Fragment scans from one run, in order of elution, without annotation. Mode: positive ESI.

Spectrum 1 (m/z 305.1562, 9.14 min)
> 124.089:13
> 168.069:14
> 168.866:16
> 203.099:11
> 216.835:10
> 268.068:12
> 289.146:16
> 303.302:12
> 305.155:100

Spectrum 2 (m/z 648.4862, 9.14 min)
> 109.103:22
> 123.116:15
> 126.031:10
> 140.040:100
> 190.906:9
> 209.149:16
> 228.847:14
> 233.070:16
> 293.106:7
> 310.823:12
> 326.020:5
> 343.296:10
> 353.074:14
> 364.237:8
> 369.254:11
> 374.232:16
> 376.238:16
> 392.245:26
> 393.251:15
> 394.249:9
> 423.117:18
> 481.279:12
> 549.476:8
> 602.743:5
> 631.408:9

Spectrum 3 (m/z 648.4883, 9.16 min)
> 95.088:13
> 96.089:11
> 121.094:10
> 140.039:100
> 140.065:9
> 184.895:13
> 190.898:22
> 270.090:10
> 325.126:9
> 328.069:12
> 356.983:6
> 375.245:13
> 392.242:17
> 393.248:6
> 406.031:8
> 408.836:6
> 463.203:7
> 523.364:9
> 582.328:7
> 606.967:12
> 646.430:8

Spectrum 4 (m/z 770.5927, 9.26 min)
> 124.999:27
> 126.002:15
> 173.130:13
> 184.073:100
> 186.073:12
> 192.902:15
> 209.116:11
> 237.018:9
> 265.949:11
> 290.261:7
> 304.884:15
> 358.995:12
> 372.182:10
> 373.167:15
> 383.304:14
> 406.337:7
> 419.950:7
> 421.804:10
> 441.911:15
> 456.154:13
> 482.353:6
> 505.271:6
> 546.147:17
> 551.184:9
> 604.503:5
> 622.021:9
> 624.044:13
> 768.494:13

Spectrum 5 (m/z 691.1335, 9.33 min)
> 126.024:2
> 131.070:2
> 140.065:3
> 167.055:2
> 190.903:11
> 191.901:2
> 223.066:15
> 224.061:2
> 225.061:5
> 226.046:5
> 228.056:3
> 233.228:2
> 255.063:2
> 266.999:3
> 281.049:5
> 283.048:4
> 286.017:3
> 297.084:2
> 299.060:6
> 301.063:5
> 342.037:2
> 355.079:4
> 356.072:8
> 357.070:13
> 358.076:6
> 359.043:3
> 359.067:3
> 361.024:3
> 373.075:3
> 373.104:7
> 374.100:2
> 411.208:2
> 430.240:3
> 431.087:3
> 436.213:4
> 691.140:100

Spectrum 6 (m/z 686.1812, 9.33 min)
> 127.039:6
> 149.045:9
> 171.089:6
> 190.901:6
> 207.039:6
> 223.063:74
> 224.067:11
> 224.949:6
> 225.044:47
> 226.048:11
> 228.997:6
> 267.001:24
> 267.994:13
> 268.017:7
> 281.050:43
> 282.054:7
> 285.010:15
> 286.012:6
> 297.087:6
> 298.077:6
> 299.064:52
> 300.066:16
> 302.990:5
> 341.022:7
> 342.014:9
> 355.070:100
> 356.068:38
> 357.063:12
> 358.076:9
> 359.038:7
> 371.098:19
> 372.098:6
> 373.073:10
> 422.369:5
> 429.079:14
> 430.087:10

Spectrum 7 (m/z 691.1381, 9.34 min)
> 126.025:5
> 129.003:2
> 129.102:2
> 148.005:6
> 184.003:2
> 190.902:8
> 223.067:6
> 224.068:6
> 225.053:9
> 226.048:3
> 226.066:4
> 250.262:2
> 252.132:2
> 254.183:2
> 269.015:3
> 281.048:2
> 282.049:8
> 283.053:4
> 284.063:3
> 285.005:4
> 287.016:2
> 299.068:11
> 300.069:5
> 301.068:4
> 355.070:5
> 356.073:8
> 357.076:6
> 358.070:4
> 360.029:3
> 372.098:2
> 373.094:3
> 410.236:2
> 431.093:3
> 436.216:3
> 689.252:2
> 691.143:100

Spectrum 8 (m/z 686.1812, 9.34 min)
> 147.064:6
> 207.029:21
> 223.063:78
> 224.061:19
> 225.043:59
> 226.058:7
> 227.021:7
> 243.209:7
> 267.001:15
> 281.051:45
> 283.051:15
> 285.012:44
> 286.014:9
> 297.079:8
> 298.086:8
> 299.064:100
> 300.064:21
> 337.019:6
> 341.018:19
> 355.071:94
> 356.012:7
> 356.072:35
> 356.156:6
> 357.065:37
> 359.026:23
> 360.027:7
> 361.023:6
> 371.100:20
> 373.076:6
> 375.080:6
> 429.086:39
> 430.080:7
> 431.078:8
> 520.995:7
> 603.467:6
> 686.187:9

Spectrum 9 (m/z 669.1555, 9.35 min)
> 142.051:13
> 149.044:16
> 162.021:42
> 174.090:10
> 207.030:9
> 223.067:19
> 224.071:25
> 237.221:11
> 261.924:11
> 263.224:10
> 265.024:10
> 267.003:21
> 267.992:12
> 268.020:10
> 281.053:15
> 285.008:39
> 285.053:11
> 286.015:20
> 299.065:61
> 300.067:29
> 301.059:13
> 331.973:10
> 344.990:13
> 355.072:100
> 356.077:27
> 357.073:24
> 358.072:11
> 360.040:10
> 395.102:12
> 395.250:10
> 414.216:15
> 415.323:13
> 546.511:14
> 559.479:11
> 622.030:25
> 623.995:15

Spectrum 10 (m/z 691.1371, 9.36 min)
> 111.118:5
> 112.879:4
> 169.101:4
> 184.004:9
> 190.853:6
> 190.899:13
> 209.028:5
> 223.068:13
> 225.036:6
> 225.060:7
> 226.906:5
> 227.055:4
> 228.044:6
> 256.944:5
> 258.008:4
> 267.014:7
> 267.998:6
> 282.116:6
> 300.055:5
> 301.059:5
> 341.021:4
> 342.018:6
> 343.013:9
> 344.034:4
> 355.081:11
> 356.077:8
> 357.062:8
> 358.076:8
> 366.973:4
> 373.094:6
> 434.978:4
> 436.212:10
> 438.203:4
> 676.663:4
> 684.147:4
> 691.137:100

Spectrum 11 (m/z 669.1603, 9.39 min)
> 136.085:21
> 141.039:18
> 161.963:15
> 162.021:100
> 179.142:15
> 184.890:11
> 207.032:29
> 223.069:21
> 239.096:14
> 251.092:14
> 263.097:18
> 263.185:14
> 266.999:23
> 281.050:44
> 282.049:13
> 285.022:17
> 286.006:11
> 287.019:20
> 299.056:31
> 326.080:12
> 326.270:14
> 342.055:11
> 343.019:19
> 355.071:64
> 357.046:19
> 359.035:24
> 361.031:12
> 362.016:13
> 373.951:11
> 388.258:13
> 414.236:11
> 450.197:13
> 455.055:13
> 621.943:15
> 622.028:13
> 622.999:19

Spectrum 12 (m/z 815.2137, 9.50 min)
> 147.068:10
> 149.048:22
> 167.056:22
> 207.032:24
> 221.084:27
> 222.083:24
> 225.045:48
> 228.035:10
> 239.095:75
> 266.998:30
> 267.988:18
> 268.976:10
> 281.053:55
> 282.052:28
> 283.034:16
> 284.160:9
> 285.007:26
> 286.046:10
> 287.006:10
> 299.063:78
> 300.057:13
> 324.985:15
> 326.962:34
> 342.024:9
> 343.001:10
> 344.976:12
> 345.985:10
> 355.073:100
> 356.072:29
> 357.069:25
> 359.021:19
> 360.029:20
> 362.021:9
> 415.035:30
> 418.996:21
> 419.987:13

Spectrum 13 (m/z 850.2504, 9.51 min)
> 147.067:6
> 149.044:11
> 167.057:6
> 221.084:4
> 223.063:39
> 225.010:4
> 225.042:6
> 239.093:4
> 266.998:15
> 281.050:10
> 285.008:21
> 297.070:5
> 299.064:29
> 300.068:9
> 301.061:3
> 341.017:13
> 342.020:6
> 343.009:4
> 355.070:100
> 356.072:27
> 357.069:28
> 359.027:24
> 360.030:7
> 360.064:4
> 361.020:6
> 362.039:3
> 371.100:32
> 372.100:7
> 373.094:6
> 415.036:6
> 429.086:15
> 430.083:7
> 431.078:5
> 445.118:5
> 446.119:7
> 503.115:4

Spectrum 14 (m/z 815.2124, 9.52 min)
> 111.088:10
> 147.061:6
> 148.068:6
> 149.046:12
> 150.041:7
> 167.053:7
> 168.988:5
> 207.031:6
> 221.086:35
> 222.092:10
> 225.045:11
> 239.094:53
> 239.207:6
> 240.097:5
> 266.996:7
> 281.053:21
> 282.041:8
> 285.010:28
> 287.009:8
> 299.063:39
> 300.067:27
> 326.894:6
> 341.018:10
> 343.010:8
> 344.974:8
> 355.073:100
> 356.064:27
> 357.062:11
> 359.028:20
> 360.032:10
> 400.992:9
> 415.038:23
> 416.039:7
> 419.002:11
> 484.147:6
> 503.128:8

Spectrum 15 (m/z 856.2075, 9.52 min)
> 126.076:6
> 147.063:7
> 148.068:5
> 192.003:7
> 208.044:10
> 224.071:9
> 225.024:6
> 226.042:7
> 267.001:6
> 269.014:7
> 282.045:7
> 285.014:6
> 285.112:5
> 287.013:6
> 299.064:14
> 300.073:7
> 300.174:5
> 301.056:23
> 330.842:6
> 342.017:6
> 343.043:7
> 344.018:6
> 355.069:22
> 356.071:14
> 357.064:24
> 358.064:7
> 360.027:5
> 361.030:16
> 373.104:16
> 374.093:5
> 378.975:6
> 429.086:10
> 431.086:18
> 433.082:9
> 452.853:7
> 856.203:100

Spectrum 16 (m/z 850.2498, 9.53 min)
> 184.070:3
> 217.109:4
> 223.066:18
> 225.050:7
> 268.083:4
> 268.976:6
> 281.053:17
> 282.047:5
> 283.053:10
> 285.005:13
> 297.083:8
> 299.061:25
> 300.069:4
> 301.058:11
> 341.026:10
> 341.306:4
> 355.070:100
> 356.069:21
> 357.065:14
> 359.028:21
> 360.031:5
> 361.031:10
> 371.102:21
> 372.099:6
> 373.085:7
> 384.212:4
> 415.035:5
> 420.012:4
> 429.065:4
> 429.096:9
> 432.093:4
> 445.118:7
> 503.093:4
> 523.260:4
> 570.233:4
> 604.388:4

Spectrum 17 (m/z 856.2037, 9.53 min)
> 167.053:21
> 192.904:10
> 221.085:11
> 223.071:17
> 225.048:13
> 227.054:11
> 233.123:17
> 270.186:9
> 281.053:10
> 282.045:11
> 283.046:28
> 289.009:12
> 302.056:27
> 343.007:18
> 345.997:12
> 351.796:9
> 354.995:15
> 355.072:9
> 356.062:28
> 357.071:16
> 358.082:14
> 359.090:9
> 363.028:10
> 372.100:11
> 392.326:13
> 424.330:11
> 430.104:11
> 444.991:14
> 474.138:14
> 484.847:12
> 534.972:10
> 602.122:9
> 640.837:9
> 668.740:9
> 852.594:8
> 856.215:100

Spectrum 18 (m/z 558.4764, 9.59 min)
> 107.966:19
> 169.153:10
> 212.086:13
> 215.999:14
> 247.912:9
> 372.160:11
> 541.486:11
> 546.215:5
> 556.762:6
> 558.481:100

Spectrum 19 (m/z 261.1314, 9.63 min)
> 107.059:8
> 115.964:6
> 125.073:12
> 154.066:9
> 162.092:12
> 209.896:8
> 212.897:6
> 215.886:7
> 221.124:8
> 230.879:5
> 251.904:8
> 261.130:100

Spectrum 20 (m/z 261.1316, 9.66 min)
> 127.060:10
> 127.975:6
> 134.964:6
> 138.960:5
> 152.071:11
> 175.094:8
> 181.082:10
> 191.004:11
> 212.881:17
> 218.182:8
> 230.842:6
> 261.131:100

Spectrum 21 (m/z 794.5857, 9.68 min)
> 175.135:13
> 184.077:100
> 213.136:9
> 238.004:13
> 248.123:8
> 253.034:12
> 262.105:8
> 262.818:9
> 301.147:12
> 341.085:10
> 355.136:10
> 356.782:11
> 400.984:9
> 429.277:12
> 449.163:12
> 459.988:7
> 461.025:8
> 462.891:12
> 466.093:9
> 480.980:9
> 482.114:14
> 509.485:9
> 535.513:9
> 545.992:12
> 558.519:8
> 603.542:10
> 623.373:8
> 627.544:12
> 631.094:11
> 650.210:10
> 659.043:8
> 659.316:14
> 690.438:10
> 709.278:9
> 728.126:8
> 772.013:8

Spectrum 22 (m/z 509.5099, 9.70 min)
> 125.021:7
> 173.080:10
> 189.161:4
> 253.264:33
> 254.249:100
> 255.257:7
> 255.279:10
> 265.192:4
> 271.259:7
> 281.293:4
> 282.283:54
> 283.288:18
> 299.302:16
> 310.276:9
> 333.125:9
> 345.020:6
> 359.794:5
> 363.744:4
> 379.153:5
> 379.777:5
> 382.804:4
> 384.823:5
> 408.800:6
> 431.154:6
> 469.374:6
> 489.464:5
> 502.941:11

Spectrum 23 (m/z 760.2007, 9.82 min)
> 109.100:22
> 186.051:17
> 207.033:22
> 223.065:47
> 224.071:15
> 225.044:52
> 266.973:15
> 267.002:37
> 267.998:22
> 268.972:15
> 269.009:15
> 281.050:31
> 285.009:23
> 297.037:16
> 297.085:16
> 297.861:23
> 299.063:22
> 300.063:19
> 341.020:57
> 343.004:15
> 355.071:100
> 356.068:27
> 357.204:16
> 359.043:16
> 371.099:29
> 372.104:18
> 379.198:19
> 416.040:16
> 422.185:16
> 423.108:18
> 429.089:36
> 436.218:16
> 480.012:17
> 480.218:20
> 566.262:16
> 719.988:18

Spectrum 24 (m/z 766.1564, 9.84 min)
> 135.099:6
> 183.023:10
> 184.070:14
> 203.185:7
> 206.876:12
> 239.084:7
> 262.082:9
> 263.035:8
> 269.008:7
> 285.010:9
> 299.057:14
> 299.258:8
> 301.061:8
> 356.082:13
> 357.040:10
> 357.069:7
> 358.070:23
> 359.062:8
> 361.044:12
> 363.038:9
> 423.262:6
> 427.051:7
> 431.090:10
> 474.294:7
> 480.214:9
> 507.007:6
> 609.984:8
> 665.469:9
> 665.822:9
> 678.815:7
> 706.464:7
> 708.465:7
> 745.186:10
> 748.573:7
> 749.660:7
> 766.150:100

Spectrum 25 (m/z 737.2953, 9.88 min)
> 115.959:7
> 181.951:6
> 184.055:4
> 213.058:6
> 216.124:5
> 278.039:4
> 305.138:6
> 321.193:5
> 326.846:5
> 329.798:4
> 345.132:7
> 346.133:5
> 382.156:6
> 392.247:4
> 400.223:5
> 402.914:8
> 424.835:5
> 436.240:4
> 447.314:5
> 450.224:7
> 451.251:4
> 456.216:4
> 457.259:25
> 459.263:4
> 479.143:5
> 485.036:4
> 568.865:3
> 569.288:4
> 569.382:100
> 570.381:26
> 607.390:4
> 689.430:5
> 733.467:7
> 734.629:5
> 735.478:11
> 735.647:3

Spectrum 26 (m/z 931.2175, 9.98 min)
> 220.069:13
> 222.093:8
> 224.071:7
> 225.052:9
> 239.128:10
> 266.141:10
> 269.995:9
> 281.051:9
> 281.135:10
> 299.055:9
> 301.067:9
> 302.051:7
> 303.049:9
> 342.017:7
> 355.067:8
> 356.068:12
> 357.070:27
> 358.063:21
> 359.068:7
> 361.024:12
> 374.110:8
> 395.092:9
> 416.028:8
> 429.077:14
> 430.086:17
> 431.096:8
> 447.121:10
> 449.109:9
> 478.782:8
> 484.940:7
> 565.032:9
> 625.775:8
> 752.980:9
> 895.567:8
> 929.221:100
> 931.223:42

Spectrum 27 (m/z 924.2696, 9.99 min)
> 223.063:15
> 224.069:4
> 225.043:5
> 225.070:5
> 239.095:6
> 266.993:6
> 281.054:25
> 282.053:7
> 283.044:5
> 285.008:17
> 286.009:8
> 298.084:3
> 299.060:35
> 300.056:7
> 303.016:5
> 341.014:27
> 342.020:4
> 343.016:5
> 344.973:5
> 355.072:100
> 356.026:4
> 356.072:33
> 357.065:19
> 359.027:30
> 360.034:9
> 361.043:7
> 371.104:35
> 372.099:9
> 373.095:9
> 429.088:42
> 430.088:17
> 431.083:7
> 432.090:5
> 445.128:9
> 446.123:7
> 447.115:6

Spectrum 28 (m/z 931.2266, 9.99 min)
> 115.962:9
> 160.120:8
> 214.928:12
> 223.059:11
> 228.043:8
> 266.998:13
> 284.055:8
> 286.011:8
> 296.102:10
> 299.058:24
> 301.061:18
> 306.965:8
> 342.011:16
> 346.027:9
> 355.065:20
> 356.044:8
> 357.069:34
> 358.067:24
> 359.061:8
> 361.037:23
> 371.113:8
> 373.102:17
> 373.212:13
> 406.228:9
> 433.085:15
> 452.960:10
> 521.152:8
> 547.076:8
> 585.180:9
> 593.985:9
> 671.019:11
> 814.531:13
> 844.547:9
> 854.728:10
> 929.227:100
> 931.232:59

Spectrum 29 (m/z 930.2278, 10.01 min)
> 205.110:21
> 212.876:19
> 215.026:11
> 223.072:12
> 223.084:14
> 282.051:13
> 297.077:16
> 299.065:16
> 301.060:36
> 344.012:16
> 356.054:16
> 357.069:50
> 358.056:19
> 359.036:17
> 361.045:20
> 371.092:12
> 372.109:14
> 378.095:12
> 379.193:13
> 414.751:10
> 430.059:13
> 430.093:17
> 445.855:14
> 449.115:10
> 497.013:17
> 504.093:12
> 547.252:13
> 585.000:11
> 644.829:13
> 661.052:12
> 679.056:11
> 749.005:12
> 778.957:14
> 839.181:12
> 901.749:12
> 930.229:100

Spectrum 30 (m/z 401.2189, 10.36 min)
> 117.958:23
> 159.974:31
> 172.988:13
> 177.015:14
> 179.973:14
> 189.164:15
> 240.099:15
> 246.100:13
> 247.098:13
> 248.069:16
> 264.102:27
> 267.097:16
> 278.088:16
> 285.871:13
> 290.928:12
> 290.971:13
> 291.905:11
> 298.968:15
> 306.980:11
> 308.976:15
> 309.976:25
> 325.153:17
> 329.976:17
> 331.950:15
> 336.992:22
> 345.158:13
> 352.675:100
> 353.150:33
> 353.178:68
> 353.674:44
> 354.178:41
> 359.993:39
> 399.301:26
> 399.332:12

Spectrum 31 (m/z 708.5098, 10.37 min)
> 439.205:15
> 440.208:6
> 495.266:71
> 496.269:23
> 497.277:5
> 551.328:100
> 552.329:31
> 553.334:5
> 607.322:2
> 607.389:68
> 608.393:41
> 609.391:8
> 663.454:54
> 664.453:22
> 665.455:4

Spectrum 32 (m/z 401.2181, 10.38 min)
> 115.970:18
> 117.958:20
> 135.967:15
> 170.027:18
> 173.973:19
> 189.161:13
> 248.105:18
> 264.104:34
> 272.979:17
> 287.974:18
> 295.949:13
> 297.008:15
> 313.816:21
> 325.155:20
> 326.138:15
> 329.990:15
> 331.958:28
> 333.131:15
> 337.168:15
> 339.980:38
> 344.660:15
> 345.161:16
> 348.000:21
> 349.083:13
> 350.000:36
> 352.677:100
> 353.180:56
> 353.677:30
> 354.178:21
> 354.678:23
> 355.188:26
> 359.979:18
> 369.001:19
> 373.963:16
> 397.952:14
> 399.207:13

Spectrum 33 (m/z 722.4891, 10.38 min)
> 439.203:5
> 495.195:2
> 495.269:26
> 496.270:6
> 497.268:3
> 551.327:18
> 552.337:8
> 553.341:3
> 607.391:17
> 608.391:6
> 663.455:7
> 664.445:4
> 685.438:100
> 686.441:6

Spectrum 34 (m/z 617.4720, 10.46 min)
> 115.963:17
> 184.897:16
> 205.046:28
> 236.042:17
> 237.059:14
> 244.003:15
> 291.933:23
> 316.953:27
> 330.820:22
> 331.033:34
> 331.065:29
> 337.103:21
> 339.156:15
> 349.943:14
> 352.310:18
> 355.058:28
> 384.958:36
> 411.907:23
> 414.981:22
> 451.258:18
> 455.933:17
> 455.987:15
> 456.209:17
> 457.065:17
> 531.468:13
> 540.020:40
> 549.065:26
> 556.990:20
> 559.519:100
> 560.466:18
> 560.525:50
> 561.499:19
> 590.882:21
> 595.054:22
> 615.021:13
> 615.515:20

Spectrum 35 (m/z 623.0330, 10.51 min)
> 96.033:8
> 121.998:6
> 125.988:6
> 145.017:6
> 151.982:6
> 158.063:5
> 158.988:5
> 170.963:6
> 185.056:5
> 226.934:7
> 282.273:5
> 289.944:8
> 292.912:7
> 319.058:8
> 322.954:6
> 323.220:6
> 331.013:8
> 331.958:8
> 351.962:7
> 363.038:8
> 371.972:7
> 379.202:7
> 393.896:5
> 393.961:14
> 396.973:6
> 414.982:8
> 415.970:20
> 455.985:11
> 475.988:17
> 477.987:26
> 540.005:100
> 541.009:11
> 554.010:6
> 558.009:21
> 621.404:15
> 623.026:77

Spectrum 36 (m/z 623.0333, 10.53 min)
> 125.993:7
> 167.939:7
> 176.067:5
> 186.966:5
> 287.946:9
> 289.940:7
> 312.306:5
> 329.964:6
> 331.906:6
> 331.964:13
> 332.945:5
> 333.948:10
> 351.967:14
> 353.959:10
> 393.973:14
> 394.993:6
> 395.969:7
> 413.983:17
> 415.979:16
> 455.982:16
> 457.003:7
> 475.990:22
> 477.999:29
> 479.004:10
> 529.183:6
> 540.007:79
> 540.058:9
> 541.013:10
> 541.055:9
> 558.022:44
> 559.003:14
> 584.013:5
> 602.021:5
> 620.558:7
> 621.406:6
> 623.033:100

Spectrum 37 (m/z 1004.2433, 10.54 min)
> 115.956:26
> 140.064:24
> 238.109:28
> 257.930:19
> 284.059:24
> 285.004:40
> 355.069:17
> 356.069:14
> 357.071:15
> 359.072:15
> 365.027:19
> 372.095:14
> 374.078:18
> 376.057:18
> 415.043:11
> 429.090:35
> 430.090:18
> 430.911:19
> 461.666:20
> 486.982:22
> 532.264:25
> 558.241:12
> 622.895:20
> 725.044:13
> 725.842:13
> 732.025:16
> 741.474:17
> 780.576:27
> 837.282:34
> 960.972:14
> 984.019:13
> 1001.186:11
> 1004.237:100

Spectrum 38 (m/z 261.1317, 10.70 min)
> 132.065:4
> 149.113:4
> 153.071:7
> 160.038:7
> 230.859:8
> 230.895:10
> 261.135:100

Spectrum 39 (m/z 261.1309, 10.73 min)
> 134.093:13
> 160.007:10
> 177.138:10
> 183.093:9
> 190.063:7
> 194.886:16
> 199.120:10
> 232.153:11
> 233.904:10
> 261.131:100

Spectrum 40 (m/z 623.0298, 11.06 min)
> 132.988:22
> 145.018:8
> 148.001:11
> 220.962:12
> 245.948:8
> 249.163:8
> 266.011:8
> 266.990:7
> 289.974:12
> 309.936:9
> 331.951:12
> 349.968:7
> 353.950:15
> 371.963:10
> 373.963:8
> 379.369:7
> 413.978:11
> 415.974:14
> 416.965:12
> 419.460:8
> 457.979:9
> 477.989:17
> 479.025:10
> 483.161:10
> 540.004:43
> 540.046:22
> 543.019:8
> 548.146:9
> 555.091:8
> 557.060:9
> 558.025:24
> 577.336:8
> 602.019:11
> 620.608:10
> 621.407:19
> 623.031:100

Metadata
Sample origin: Oculina patagonica
Instrument: maXis
Method: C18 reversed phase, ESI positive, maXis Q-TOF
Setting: 20 °C
Material: coral tissue
Treatment: V. coralliilyticus alone in membrane
Project: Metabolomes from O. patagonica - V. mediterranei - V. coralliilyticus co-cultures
